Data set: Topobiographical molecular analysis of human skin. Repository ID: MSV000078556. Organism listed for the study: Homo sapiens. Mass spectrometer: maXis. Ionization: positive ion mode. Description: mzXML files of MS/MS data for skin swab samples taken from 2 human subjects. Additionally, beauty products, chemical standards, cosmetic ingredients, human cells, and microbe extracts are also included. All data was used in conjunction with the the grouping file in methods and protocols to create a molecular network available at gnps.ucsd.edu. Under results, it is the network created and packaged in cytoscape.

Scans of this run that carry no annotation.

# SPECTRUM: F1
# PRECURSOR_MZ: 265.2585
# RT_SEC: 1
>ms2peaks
'93.9793': 159; '107.0928': 114
'113.1006': 159; '124.8423': 150
'126.1435': 173; '175.1506': 189
'179.8888': 61; '180.0088': 117
'181.0377': 89; '184.8875': 145
'203.9055': 147; '204.9492': 147
'230.9203': 195; '236.9190': 161
'238.8609': 125; '243.0877': 178
'247.0201': 106; '247.1764': 128
'247.2457': 161; '248.2564': 106
'249.2288': 153; '253.8818': 100
'254.8461': 161; '265.2565': 999

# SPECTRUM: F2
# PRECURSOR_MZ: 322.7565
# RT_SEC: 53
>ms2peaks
'103.9505': 120; '110.9889': 55
'123.1370': 165; '139.1510': 106
'149.1335': 114; '151.1514': 94
'154.9654': 116; '157.1266': 116
'167.1494': 136; '168.1543': 140
'171.1395': 110; '177.0536': 116
'181.1662': 57; '185.1608': 134
'199.1703': 110; '213.1937': 120
'224.2443': 87; '226.9659': 106
'227.2147': 69; '229.8154': 81
'247.2413': 104; '248.2595': 116
'250.8548': 79; '264.9719': 94
'265.2581': 488; '266.2615': 122
'271.0248': 79; '281.0504': 96
'283.2699': 999; '284.2701': 92
'286.2666': 71; '286.7003': 130
'287.1653': 106; '289.7698': 49
'301.1747': 81; '321.2166': 323

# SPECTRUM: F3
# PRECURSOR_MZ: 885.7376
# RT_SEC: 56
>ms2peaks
'203.1819': 82; '229.0893': 112
'244.9892': 114; '295.0073': 97
'305.2476': 101; '314.1766': 110
'321.2183': 672; '322.2213': 178
'327.9574': 109; '331.1818': 97
'337.2066': 114; '339.2294': 518
'341.2362': 94; '341.2656': 101
'352.9302': 79; '357.2554': 82
'357.8044': 150; '360.3070': 82
'377.0561': 97; '487.3447': 90
'555.7650': 110; '575.4611': 95
'587.4849': 80; '595.4323': 86
'601.4554': 99; '603.4768': 999
'604.4812': 372; '605.4742': 107
'605.5114': 77; '606.4025': 84
'622.5063': 82; '674.1868': 95
'686.2370': 77; '694.6617': 94
'770.5265': 79; '802.2952': 86

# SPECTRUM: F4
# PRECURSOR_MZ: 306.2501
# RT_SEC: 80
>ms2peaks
'141.0792': 774; '179.9421': 535
'205.9356': 788; '223.0961': 718
'223.9109': 942; '240.0366': 872
'259.8491': 689; '265.1435': 718
'265.2180': 661; '267.9491': 549
'273.0587': 633; '275.9157': 661
'281.0971': 647; '281.8779': 703
'283.0379': 830; '285.1868': 549
'285.2842': 746; '287.9207': 999
'289.9797': 901; '299.8885': 718
'300.0711': 746; '301.8066': 324
'304.2059': 774; '304.2561': 661

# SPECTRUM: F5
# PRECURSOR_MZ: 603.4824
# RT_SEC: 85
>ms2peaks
'114.1075': 135; '159.1529': 81
'224.0151': 154; '284.0963': 108
'307.2629': 143; '321.2183': 999
'321.2635': 173; '322.2157': 224
'323.0556': 119; '323.2522': 100
'323.3023': 127; '324.9638': 122
'330.1293': 100; '331.1782': 154
'339.1927': 84; '339.2282': 599
'341.0709': 116; '353.0049': 105
'353.1956': 119; '357.2377': 367
'358.2329': 135; '423.2043': 149
'444.0734': 100; '444.6688': 143
'447.3571': 95; '503.2932': 113
'516.1221': 108; '522.1265': 86
'537.1675': 167; '549.0101': 119
'559.3390': 65; '564.1143': 175
'587.2776': 54; '589.4824': 175
'598.5084': 111; '603.4760': 586

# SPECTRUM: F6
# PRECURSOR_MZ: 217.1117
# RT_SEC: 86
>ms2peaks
'85.9651': 78; '97.9736': 72
'105.9412': 87; '135.0627': 57
'139.8582': 82; '141.9594': 73
'143.0183': 90; '157.0198': 85
'158.1984': 30; '158.9548': 87
'162.8019': 99; '162.9440': 65
'163.1625': 48; '167.0393': 66
'177.1066': 97; '185.9980': 108
'186.9404': 63; '198.9571': 61
'203.8232': 29; '213.0807': 84
'215.0946': 125; '217.1094': 999

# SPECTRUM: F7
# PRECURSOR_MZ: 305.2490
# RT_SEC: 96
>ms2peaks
'217.9481': 87; '219.1772': 81
'220.2503': 126; '248.7643': 120
'263.9078': 122; '265.0755': 97
'267.1163': 75; '269.0018': 63
'285.8523': 111; '301.3542': 65
'303.0449': 61; '303.2769': 69
'305.2523': 999

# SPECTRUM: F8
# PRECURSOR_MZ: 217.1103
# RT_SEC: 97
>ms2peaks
'76.8941': 95; '113.9631': 81
'126.9894': 108; '136.8566': 89
'139.9240': 106; '174.9585': 99
'180.9547': 69; '199.1339': 126
'201.0160': 104; '206.1211': 136
'215.0902': 97; '215.2054': 100
'217.1098': 999

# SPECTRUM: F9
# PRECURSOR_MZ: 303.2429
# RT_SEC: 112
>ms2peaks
'86.0112': 333; '98.0484': 642
'105.8613': 262; '106.1071': 357
'132.9571': 535; '135.9182': 297
'181.0564': 631; '214.8934': 571
'222.8785': 678; '223.1063': 500
'237.1211': 726; '242.0252': 666
'245.9084': 607; '247.2483': 393
'256.1974': 713; '262.1755': 416
'263.0200': 619; '265.1111': 559
'265.1468': 607; '269.1551': 642
'278.1072': 535; '281.9213': 607
'282.1451': 416; '283.8951': 999
'284.2740': 524; '286.8586': 583
'286.9226': 226

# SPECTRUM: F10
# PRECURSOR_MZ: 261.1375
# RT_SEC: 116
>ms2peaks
'127.0476': 104; '129.0982': 76
'139.0431': 70; '167.9222': 117
'170.1175': 99; '173.1244': 111
'179.1958': 107; '179.9741': 68
'183.0800': 65; '202.0721': 76
'209.0958': 72; '217.9598': 80
'220.9091': 54; '223.1072': 249
'223.8127': 99; '228.9328': 114
'237.1211': 83; '238.0623': 57
'239.0453': 120; '241.1101': 67
'243.0939': 85; '251.1416': 60
'259.1234': 99; '259.1922': 94
'261.1376': 999

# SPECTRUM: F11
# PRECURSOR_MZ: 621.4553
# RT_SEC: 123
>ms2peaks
'105.0036': 144; '168.1130': 167
'169.0478': 207; '183.0019': 175
'197.0149': 190; '213.0227': 141
'235.0552': 136; '237.0599': 127
'239.0761': 170; '256.0732': 136
'266.0674': 170; '285.1197': 161
'328.1231': 167; '334.1674': 170
'336.1807': 147; '337.1895': 999
'338.1892': 130; '339.1874': 153
'342.2363': 153; '343.1766': 141
'353.1881': 150; '354.1888': 263
'355.2025': 303; '357.2064': 159
'360.2088': 133; '361.1872': 139
'378.8851': 153; '424.1991': 184
'442.1767': 136; '547.4547': 153
'552.3053': 150; '561.2551': 156
'565.7642': 175; '578.4423': 130
'618.4368': 144; '619.4577': 408

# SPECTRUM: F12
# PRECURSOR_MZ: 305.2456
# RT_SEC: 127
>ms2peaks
'151.0121': 847; '209.1965': 683
'216.1518': 594; '221.0066': 632
'227.1068': 746; '237.8874': 746
'245.8960': 746; '260.0094': 607
'260.0639': 759; '263.0813': 531
'264.2343': 594; '265.1597': 696
'274.9420': 531; '283.1483': 594
'283.1717': 911; '285.2742': 607
'294.1845': 518; '301.6788': 784
'303.0415': 556; '303.1107': 658
'303.1578': 999; '303.2007': 468
'303.2285': 582; '303.2943': 582

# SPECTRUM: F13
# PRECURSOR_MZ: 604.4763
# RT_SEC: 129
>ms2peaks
'111.0811': 163; '125.0157': 105
'132.1122': 108; '163.2031': 158
'182.0641': 129; '222.8615': 117
'231.0896': 100; '275.1432': 127
'276.2098': 139; '306.7993': 105
'311.8260': 134; '321.1297': 129
'321.2192': 887; '322.2218': 222
'323.2308': 143; '324.9997': 129
'326.9172': 110; '339.0536': 134
'339.2245': 999; '340.2354': 330
'342.2252': 120; '357.2370': 215
'357.9926': 105; '358.2485': 98
'369.0465': 108; '449.9818': 139
'455.2032': 167; '465.2731': 122
'531.1136': 124; '538.3437': 124
'540.1450': 117; '565.2805': 155
'568.2648': 112; '581.0858': 96
'589.4969': 100; '602.9690': 93

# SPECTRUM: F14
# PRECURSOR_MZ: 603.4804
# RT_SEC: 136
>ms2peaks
'111.0539': 117; '112.9906': 115
'152.8458': 123; '173.0590': 89
'186.0685': 99; '233.0682': 107
'243.1342': 196; '265.2601': 177
'273.9370': 156; '293.8060': 110
'303.0380': 112; '305.7377': 177
'317.6836': 170; '321.1245': 86
'321.2156': 759; '322.2178': 443
'323.2165': 110; '337.1988': 123
'339.2268': 999; '340.2321': 277
'341.2362': 164; '357.2430': 410
'358.2409': 83; '359.2465': 136
'424.1418': 188; '443.3737': 196
'491.3573': 130; '530.2935': 89
'559.3954': 104; '560.0448': 115
'562.2592': 143; '567.3832': 94
'571.9501': 123; '584.0863': 143
'601.3779': 120; '603.4840': 214

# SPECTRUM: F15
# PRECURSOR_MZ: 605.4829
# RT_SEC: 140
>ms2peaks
'195.0405': 161; '214.7563': 174
'265.2537': 126; '275.1531': 131
'284.2633': 156; '310.9626': 164
'321.1708': 113; '321.2180': 403
'322.2351': 179; '322.8769': 121
'323.2165': 131; '324.1742': 81
'326.2199': 128; '327.2318': 143
'339.2267': 999; '340.2249': 219
'341.2398': 106; '349.0438': 113
'357.2376': 272; '358.2372': 111
'373.7958': 108; '444.3668': 68
'452.3983': 194; '496.3874': 98
'526.1245': 101; '553.2967': 143
'565.8162': 131; '567.2838': 86
'580.4963': 126; '584.9855': 126
'588.1118': 91; '590.4921': 78
'592.3931': 73; '602.2806': 103
'603.4785': 679; '605.4886': 214

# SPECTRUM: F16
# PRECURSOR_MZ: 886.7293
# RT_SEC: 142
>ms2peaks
'237.8936': 91; '255.7932': 98
'321.2196': 999; '322.2150': 80
'324.6770': 112; '325.2148': 79
'339.2289': 659; '339.2843': 89
'340.2328': 225; '341.2351': 96
'348.0634': 86; '355.0895': 82
'357.2419': 143; '358.2410': 196
'417.0849': 79; '450.7077': 89
'515.6929': 117; '565.2533': 86
'585.2935': 93; '596.9864': 110
'601.4713': 112; '601.8413': 101
'603.4775': 903; '604.3813': 119
'604.4774': 297; '605.4811': 108
'606.4816': 91; '607.4606': 91
'608.5054': 133; '621.4726': 94
'649.1036': 119; '709.9579': 87
'713.4387': 101; '746.8982': 94
'870.8015': 98; '872.5103': 103

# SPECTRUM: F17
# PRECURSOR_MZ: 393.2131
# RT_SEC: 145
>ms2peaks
'129.1389': 68; '150.0360': 79
'203.9651': 90; '204.8125': 85
'207.1046': 79; '211.9123': 50
'213.0836': 76; '226.0708': 81
'233.1168': 61; '237.0629': 64
'251.0848': 88; '251.1510': 102
'252.1639': 132; '277.1031': 78
'282.9341': 82; '283.1081': 78
'309.8343': 70; '312.2581': 99
'313.1375': 93; '321.1779': 88
'321.2278': 97; '323.2415': 91
'339.2367': 61; '341.2582': 73
'353.9923': 65; '354.1981': 75
'356.3837': 110; '356.9472': 79
'368.2026': 108; '373.7497': 79
'376.1028': 68; '382.1558': 64
'391.1470': 61; '393.2181': 999

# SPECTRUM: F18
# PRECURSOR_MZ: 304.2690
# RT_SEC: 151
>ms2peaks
'104.0418': 493; '135.0685': 719
'140.1688': 706; '163.1523': 546
'164.8793': 519; '164.9457': 293
'181.1608': 599; '185.1147': 999
'205.2009': 893; '209.0527': 759
'209.1073': 426; '227.9738': 906
'233.1319': 679; '238.0869': 546
'238.8855': 533; '249.2508': 466
'257.0385': 813; '259.9709': 639
'261.0496': 386; '265.2180': 426
'280.8670': 932; '285.2827': 959
'304.2697': 799

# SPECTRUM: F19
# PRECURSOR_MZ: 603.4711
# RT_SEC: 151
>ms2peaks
'205.9698': 141; '220.0969': 159
'305.2545': 166; '319.2027': 104
'321.1245': 139; '321.2157': 598
'321.6532': 97; '321.9840': 109
'322.2197': 107; '323.2415': 126
'339.2269': 999; '340.2342': 545
'350.0329': 144; '355.2282': 102
'357.2277': 221; '358.2561': 124
'359.2619': 139; '435.0289': 146
'440.7433': 164; '453.2152': 104
'461.1508': 92; '462.0268': 144
'463.7299': 146; '488.3639': 89
'503.1772': 112; '506.2827': 144
'524.7476': 156; '542.9684': 179
'547.1290': 131; '553.3575': 136
'562.2545': 102; '580.8174': 151
'587.4849': 121; '588.8548': 109
'590.5018': 159; '601.2365': 99

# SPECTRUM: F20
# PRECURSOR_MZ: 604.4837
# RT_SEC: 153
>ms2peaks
'139.0126': 148; '167.1473': 108
'218.9329': 143; '226.9689': 92
'233.1836': 62; '277.0435': 148
'319.1103': 108; '319.1991': 95
'321.1387': 143; '321.2166': 930
'322.2186': 203; '323.2236': 104
'323.9965': 90; '325.2184': 81
'327.2266': 99; '337.1664': 113
'338.1057': 113; '339.2279': 999
'339.3503': 83; '339.7424': 92
'340.2365': 129; '341.2288': 90
'342.2363': 148; '342.3282': 62
'344.1449': 113; '357.2403': 118
'358.2313': 131; '453.1813': 111
'483.0599': 92; '503.8734': 99
'539.3641': 95; '542.9128': 108
'564.5253': 143; '575.7808': 111
'578.2414': 143; '604.4859': 224

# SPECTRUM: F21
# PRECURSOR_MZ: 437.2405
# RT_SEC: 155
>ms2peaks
'100.9949': 127; '154.9852': 150
'213.0343': 80; '225.8466': 130
'306.1378': 105; '310.1669': 137
'311.0959': 132; '321.2195': 265
'335.1935': 125; '336.6882': 155
'336.7685': 85; '338.1861': 85
'339.2001': 102; '339.2257': 110
'353.2329': 145; '353.7303': 150
'354.2018': 122; '358.6816': 110
'359.4128': 135; '365.1823': 92
'375.0928': 157; '378.2058': 597
'379.1995': 92; '381.2504': 117
'381.8410': 107; '396.2142': 102
'399.9763': 65; '401.1506': 132
'403.3685': 80; '416.2689': 100
'417.8205': 55; '419.0085': 137
'420.1859': 145; '430.9109': 167
'435.2654': 80; '437.2443': 999

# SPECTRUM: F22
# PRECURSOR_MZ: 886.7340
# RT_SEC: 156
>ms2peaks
'138.9306': 91; '175.1454': 114
'245.0670': 93; '256.3056': 87
'258.9713': 79; '305.2336': 94
'318.8261': 86; '321.0603': 87
'321.2154': 416; '322.2191': 234
'323.2236': 128; '323.2522': 89
'324.3761': 115; '328.2420': 91
'339.2281': 632; '339.7864': 122
'340.2344': 189; '358.2378': 82
'359.2506': 86; '518.1664': 103
'568.8102': 79; '579.5143': 79
'586.0973': 119; '601.4901': 87
'602.3160': 80; '603.2057': 107
'603.4762': 999; '603.5601': 82
'604.4900': 297; '605.4896': 112
'615.1717': 79; '673.0098': 94
'802.4755': 86; '837.3512': 86
'842.5045': 84; '882.1071': 84

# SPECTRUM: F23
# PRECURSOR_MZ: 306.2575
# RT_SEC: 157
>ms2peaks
'173.9602': 463; '187.0329': 709
'203.0600': 492; '209.9480': 999
'220.1264': 666; '221.0717': 594
'223.9198': 709; '230.9536': 680
'265.1533': 883; '266.1550': 738
'268.3269': 753; '271.1591': 651
'277.8618': 420; '280.8270': 492
'286.2856': 912; '303.1107': 521
'306.2542': 883

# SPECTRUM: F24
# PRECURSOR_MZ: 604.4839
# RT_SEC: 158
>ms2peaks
'125.9962': 138; '133.0925': 107
'177.1145': 123; '208.9061': 100
'211.0677': 102; '211.1024': 116
'215.0625': 135; '219.0506': 97
'222.1020': 142; '231.0594': 147
'294.0822': 126; '311.7663': 130
'319.2204': 171; '320.0326': 145
'321.2186': 999; '322.2209': 463
'323.2022': 119; '323.2415': 130
'324.0752': 121; '325.0714': 104
'328.9559': 130; '338.0508': 126
'339.2278': 688; '339.3649': 123
'340.2249': 503; '341.2435': 130
'350.1631': 161; '357.2351': 147
'358.2410': 109; '471.1304': 123
'509.2093': 140; '523.3862': 150
'565.4094': 102; '570.1819': 218
'580.0890': 133; '589.5018': 114

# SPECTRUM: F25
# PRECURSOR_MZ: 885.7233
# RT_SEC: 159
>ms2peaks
'143.0064': 65; '179.1319': 79
'217.1032': 82; '244.8460': 76
'302.2353': 82; '320.1986': 63
'321.2193': 704; '322.2202': 161
'323.2382': 91; '325.1610': 67
'337.2176': 69; '339.2283': 466
'340.2362': 117; '343.2599': 75
'357.2346': 136; '358.2489': 70
'428.1039': 74; '479.6997': 86
'510.2197': 88; '518.8368': 74
'556.1918': 86; '601.2218': 72
'601.4442': 127; '602.4856': 72
'603.4753': 999; '604.4803': 400
'605.4858': 133; '607.4755': 79
'621.5073': 70; '664.2871': 71
'690.3593': 91; '691.0911': 74
'801.4222': 74; '846.4001': 80
'857.4127': 66; '881.3688': 71

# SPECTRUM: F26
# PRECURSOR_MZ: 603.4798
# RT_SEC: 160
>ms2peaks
'143.0112': 78; '175.9913': 82
'238.2096': 73; '243.1466': 73
'273.1146': 80; '283.2688': 82
'319.2098': 75; '320.1486': 77
'321.1280': 67; '321.2178': 614
'321.2670': 66; '322.2196': 262
'323.0270': 86; '323.2165': 75
'323.2489': 60; '326.1014': 75
'333.1901': 93; '336.0644': 82
'339.2273': 999; '340.2272': 119
'341.2297': 115; '342.1296': 73
'352.3886': 82; '357.2361': 195
'359.2431': 63; '360.1748': 71
'406.9918': 81; '437.7254': 89
'449.4630': 80; '511.2130': 80
'526.3116': 70; '560.5109': 66
'562.1744': 63; '565.4425': 62
'596.5151': 63; '603.4760': 348

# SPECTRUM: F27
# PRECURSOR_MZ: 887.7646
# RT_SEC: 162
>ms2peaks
'159.0927': 98; '213.0517': 93
'301.7168': 115; '321.2177': 512
'322.2198': 176; '323.2233': 126
'324.9710': 117; '339.2274': 999
'340.2311': 258; '352.2057': 85
'359.2469': 100; '360.2654': 98
'372.1364': 111; '451.1470': 113
'496.3963': 93; '515.3045': 98
'523.0814': 102; '536.9325': 98
'557.1162': 85; '560.8829': 100
'564.4308': 115; '572.7399': 132
'579.2462': 113; '590.4728': 93
'598.3041': 119; '603.4794': 649
'604.4810': 549; '605.4969': 167
'606.4875': 91; '608.2945': 96
'611.3692': 109; '665.1281': 95
'710.8909': 107; '784.3352': 115
'838.0305': 109; '887.7623': 122

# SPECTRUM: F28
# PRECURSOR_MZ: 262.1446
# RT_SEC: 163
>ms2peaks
'87.0733': 685; '168.9909': 828
'177.9493': 885; '189.0594': 642
'208.1220': 699; '215.0625': 699
'220.9061': 814; '223.1734': 542
'223.9972': 285; '224.1133': 842
'226.1576': 671; '232.0824': 999
'240.0027': 557; '247.2389': 842
'247.2671': 614; '253.0996': 828
'255.0081': 642

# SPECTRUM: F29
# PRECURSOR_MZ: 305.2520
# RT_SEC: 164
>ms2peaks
'86.8878': 280; '137.0591': 768
'145.8148': 780; '196.8446': 366
'223.1377': 694; '228.2021': 366
'234.9973': 585; '235.9709': 487
'242.8861': 451; '247.0951': 414
'263.7075': 792; '263.9046': 694
'264.1696': 341; '265.0496': 694
'265.1597': 853; '265.2699': 244
'267.1163': 694; '269.1714': 573
'285.1902': 658; '285.2816': 999
'289.0727': 658; '300.2400': 585
'303.1373': 183; '303.2389': 585
'305.2481': 487

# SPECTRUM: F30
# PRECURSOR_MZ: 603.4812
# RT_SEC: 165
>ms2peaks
'124.0148': 124; '143.0040': 166
'148.1248': 87; '159.0701': 122
'212.1961': 143; '218.2271': 159
'221.0687': 90; '222.0991': 182
'223.1021': 119; '227.0678': 127
'233.1502': 188; '243.2831': 148
'281.7210': 169; '305.0912': 119
'321.2148': 793; '322.2300': 100
'323.2343': 153; '325.1933': 116
'337.2066': 90; '338.2233': 143
'339.2262': 999; '341.2252': 140
'341.6846': 85; '349.1255': 116
'357.2377': 307; '357.2704': 116
'363.2464': 106; '393.2347': 124
'491.1678': 92; '491.3485': 87
'534.9617': 143; '535.4265': 145
'539.2902': 106; '541.1902': 116
'566.2894': 177; '601.3145': 124

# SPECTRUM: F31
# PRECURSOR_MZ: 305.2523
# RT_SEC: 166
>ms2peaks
'130.9375': 592; '145.8629': 767
'197.0540': 592; '205.0374': 697
'206.8728': 581; '213.1736': 581
'227.8927': 616; '231.1652': 778
'242.9915': 523; '248.2501': 523
'260.0126': 558; '262.9103': 558
'268.2357': 685; '278.9769': 441
'284.1365': 685; '284.8645': 534
'284.9786': 418; '296.2041': 511
'303.1523': 627; '303.2397': 836
'305.2509': 999

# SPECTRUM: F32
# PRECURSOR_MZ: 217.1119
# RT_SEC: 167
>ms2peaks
'119.0183': 146; '138.8931': 117
'151.1123': 120; '159.1002': 166
'179.1586': 155; '187.9262': 123
'215.0974': 169; '217.1109': 999

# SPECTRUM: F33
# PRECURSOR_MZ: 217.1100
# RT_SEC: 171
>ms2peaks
'92.9065': 78; '113.9695': 100
'123.1061': 105; '126.9714': 111
'129.9652': 107; '162.0161': 58
'176.9610': 94; '179.0015': 100
'194.9711': 86; '199.0637': 74
'202.8192': 76; '215.0975': 109
'215.1354': 107; '217.1096': 999

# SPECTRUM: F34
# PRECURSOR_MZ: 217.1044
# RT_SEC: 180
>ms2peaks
'97.1015': 968; '128.0022': 784
'175.9913': 830; '197.0847': 630
'200.2582': 999; '215.0946': 891

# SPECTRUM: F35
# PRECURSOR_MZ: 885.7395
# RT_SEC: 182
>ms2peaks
'197.9764': 64; '211.1775': 74
'267.7148': 63; '285.8657': 60
'294.9936': 65; '319.2062': 67
'321.2166': 487; '322.2202': 104
'322.2336': 61; '323.2201': 63
'327.1007': 83; '339.2285': 829
'340.2317': 181; '341.2362': 76
'345.1862': 67; '357.2382': 203
'435.9295': 80; '446.7010': 82
'448.9487': 94; '472.1325': 63
'495.7539': 68; '556.4357': 78
'601.4510': 147; '602.4417': 64
'603.4086': 76; '603.4765': 999
'604.3373': 82; '604.4009': 60
'604.4771': 277; '605.4896': 204
'607.7844': 80; '607.8433': 74
'608.4711': 61; '628.0897': 72
'644.5106': 79; '784.8701': 106

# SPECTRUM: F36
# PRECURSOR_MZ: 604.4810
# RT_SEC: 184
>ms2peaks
'129.1072': 134; '136.0133': 192
'208.0043': 129; '220.0762': 113
'232.0551': 158; '259.1474': 161
'261.0496': 140; '263.9951': 153
'308.2818': 124; '309.9148': 153
'319.1991': 111; '320.9185': 124
'321.1102': 127; '321.2189': 746
'322.2262': 203; '322.9519': 121
'323.0305': 150; '323.2415': 150
'327.2266': 121; '330.9031': 124
'339.1598': 134; '339.2280': 999
'340.2401': 240; '355.0782': 145
'357.2361': 419; '362.2274': 137
'382.2220': 111; '485.0072': 119
'501.0779': 113; '502.1337': 111
'539.2948': 169; '540.0849': 111
'561.4248': 124; '566.3557': 132
'569.2372': 148; '604.4730': 208

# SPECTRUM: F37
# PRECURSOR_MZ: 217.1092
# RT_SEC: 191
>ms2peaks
'76.9935': 86; '95.0913': 86
'109.0654': 97; '114.9675': 63
'118.1130': 79; '118.1303': 88
'135.9344': 42; '141.9618': 70
'143.9594': 67; '144.1408': 79
'145.0257': 91; '154.9357': 39
'156.9724': 69; '173.0459': 77
'179.9661': 97; '181.0430': 44
'184.0150': 88; '184.0771': 73
'186.1119': 47; '192.9959': 39
'215.0712': 82; '215.0960': 136
'215.1336': 72; '217.1100': 999

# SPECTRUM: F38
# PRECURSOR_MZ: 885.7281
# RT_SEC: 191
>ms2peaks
'112.1233': 90; '128.9897': 79
'229.1405': 94; '240.1013': 105
'320.2055': 205; '321.2157': 999
'322.2148': 126; '326.2271': 98
'337.2123': 107; '338.2191': 100
'339.1781': 100; '339.2272': 901
'340.2415': 220; '341.2509': 111
'343.2157': 105; '357.2380': 269
'359.2770': 85; '416.1918': 113
'467.7131': 111; '471.8387': 77
'479.0291': 83; '515.3226': 81
'539.6967': 120; '566.2894': 81
'577.2374': 79; '582.9716': 83
'595.4857': 90; '601.4559': 102
'603.4774': 950; '604.4761': 578
'605.4819': 220; '605.5331': 113
'666.8014': 134; '671.0247': 92
'689.7428': 92; '811.2212': 113

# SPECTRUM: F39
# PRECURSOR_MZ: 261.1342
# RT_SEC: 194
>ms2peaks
'143.1135': 144; '143.1325': 121
'149.0072': 157; '165.9973': 121
'174.9953': 126; '185.0552': 115
'185.1229': 112; '187.0710': 76
'194.9266': 97; '199.0048': 126
'238.8824': 92; '239.9842': 141
'241.1163': 103; '242.1149': 45
'243.0815': 99; '244.9394': 130
'259.1177': 162; '261.1373': 999

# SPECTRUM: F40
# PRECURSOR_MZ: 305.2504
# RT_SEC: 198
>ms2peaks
'105.0097': 999; '117.0906': 661
'132.0756': 808; '161.9984': 558
'165.0173': 632; '167.0059': 882
'183.0665': 632; '185.0146': 720
'185.1175': 676; '189.9822': 867
'193.8701': 543; '193.8922': 309
'201.0950': 411; '201.9081': 602
'229.0683': 514; '240.9866': 411
'245.1106': 735; '259.1282': 969
'259.2403': 749; '265.1176': 793
'267.1131': 353; '273.3152': 646
'282.0717': 617; '285.1230': 896
'285.2876': 720; '286.1180': 426
'287.9005': 925; '299.9333': 646
'303.1503': 720; '303.2007': 896
